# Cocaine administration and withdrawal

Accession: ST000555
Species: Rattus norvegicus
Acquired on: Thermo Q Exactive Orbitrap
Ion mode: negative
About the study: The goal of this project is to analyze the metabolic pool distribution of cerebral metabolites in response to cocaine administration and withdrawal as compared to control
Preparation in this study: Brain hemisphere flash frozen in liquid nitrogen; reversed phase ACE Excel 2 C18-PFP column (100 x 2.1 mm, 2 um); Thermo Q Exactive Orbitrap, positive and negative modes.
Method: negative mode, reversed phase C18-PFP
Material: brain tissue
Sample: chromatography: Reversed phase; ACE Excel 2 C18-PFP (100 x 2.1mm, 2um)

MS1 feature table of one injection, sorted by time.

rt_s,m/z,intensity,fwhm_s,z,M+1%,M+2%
333,739.5,1.2e4,3,-,-,-
333,617.6,1.2e4,2,-,-,-
333,732.7,1.1e4,5,-,-,-
333,679.5,1.1e4,10,-,-,-
333,848.7,1.0e4,2,-,-,-
333,599.4,9.7e3,3,-,-,-
333,389.4,9.3e3,5,-,-,-
333,907.9,9.3e3,8,-,-,-
333,766.5,7.8e3,2,-,-,-
333,499.6,7.7e3,4,-,-,-
333,748.9,7.0e3,3,-,-,-
333,121.0,6.8e3,2,-,-,-
333,259.2,6.8e3,3,-,-,-
333,328.4,6.3e3,2,-,-,-
333,654.6,5.4e3,4,-,-,-
334,862.4,1.3e4,2,-,-,-
334,889.4,1.2e4,2,-,-,-
334,911.7,1.1e4,3,-,-,-
334,948.8,6.4e3,4,-,-,-
334,814.7,6.0e3,3,-,-,-
334,584.6,5.8e3,3,-,-,-
334,394.4,3.5e4,2,-,-,-
334,823.2,2.8e4,5,-,-,-
334,890.9,1.5e4,2,-,-,-
334,609.4,1.4e4,4,-,-,-
334,433.4,1.3e4,4,-,-,-
334,407.5,1.1e4,6,-,-,-
334,913.8,9.4e3,3,-,-,-
334,242.3,5.7e3,8,-,-,-
334,323.5,5.5e3,6,-,-,-
334,761.6,2.7e4,5,-,-,-
334,993.0,2.2e4,3,-,-,-
334,613.8,2.2e4,3,-,-,-
334,659.5,2.0e4,3,-,-,-
334,664.1,1.7e4,2,1,60,-
334,681.7,1.5e4,7,-,-,-
334,591.9,1.5e4,2,-,-,-
334,960.3,1.3e4,4,-,-,-
334,605.6,1.2e4,3,-,-,-
334,812.2,1.1e4,3,-,-,-
334,448.5,1.1e4,3,-,-,-
334,952.7,1.1e4,4,-,-,-
334,997.0,1.1e4,2,-,-,-
334,529.4,1.1e4,4,-,-,-
334,165.0,1.0e4,2,-,-,-
334,721.5,1.0e4,7,-,-,-
334,343.4,8.5e3,2,-,-,-
334,675.6,8.0e3,7,-,-,-
334,710.3,7.1e3,6,-,-,-
334,642.5,6.5e3,2,-,-,-
334,703.6,6.3e3,4,-,-,-
335,790.6,3.3e4,2,-,-,-
335,339.2,2.3e4,2,-,-,-
335,410.3,2.3e4,2,-,-,-
335,912.3,2.3e4,2,-,-,-
335,897.7,2.3e4,4,-,-,-
335,402.3,2.0e4,2,-,-,-
335,416.6,1.8e4,2,-,-,-
335,956.2,1.7e4,4,-,-,-
335,649.6,1.6e4,3,-,-,-
335,562.6,1.5e4,4,-,-,-
335,848.3,1.4e4,7,-,-,-
335,978.7,1.4e4,2,-,-,-
335,512.7,1.3e4,3,-,-,-
335,892.7,1.3e4,2,-,-,-
335,936.6,1.3e4,2,-,-,-
335,585.3,1.2e4,4,-,-,-
335,243.3,1.2e4,4,-,-,-
335,765.4,1.1e4,2,-,-,-
335,941.9,1.1e4,7,-,-,-
335,753.1,1.1e4,4,-,-,-
335,690.7,9.3e3,1,-,-,-
335,361.4,8.4e3,3,-,-,-
335,611.0,8.1e3,2,1,63,-
335,155.1,7.1e3,6,-,-,-
335,280.6,2.8e4,6,-,-,-
335,564.4,1.9e4,3,-,-,-
335,907.6,1.8e4,2,-,-,-
335,304.3,1.6e4,2,-,-,-
335,939.1,1.5e4,4,-,-,-
335,722.5,1.5e4,2,1,40,-
335,865.4,1.4e4,6,-,-,-
335,348.5,1.2e4,3,-,-,-
335,406.1,1.2e4,2,-,-,-
335,393.4,1.1e4,3,-,-,-
335,384.5,1.0e4,2,-,-,-
335,919.4,1.0e4,2,-,-,-
335,542.1,9.9e3,1,-,-,-
335,764.5,9.8e3,4,-,-,-
335,374.2,8.5e3,6,-,-,-
335,201.2,7.6e3,7,-,-,-
335,152.0,6.9e3,2,-,-,-
335,471.5,5.4e3,3,-,-,-
336,334.4,2.8e4,2,-,-,-
336,662.5,2.7e4,3,-,-,-
336,719.5,2.3e4,3,-,-,-
336,681.3,2.2e4,3,-,-,-
336,824.4,2.1e4,2,-,-,-
336,604.4,1.9e4,3,-,-,-
336,431.2,1.6e4,3,-,-,-
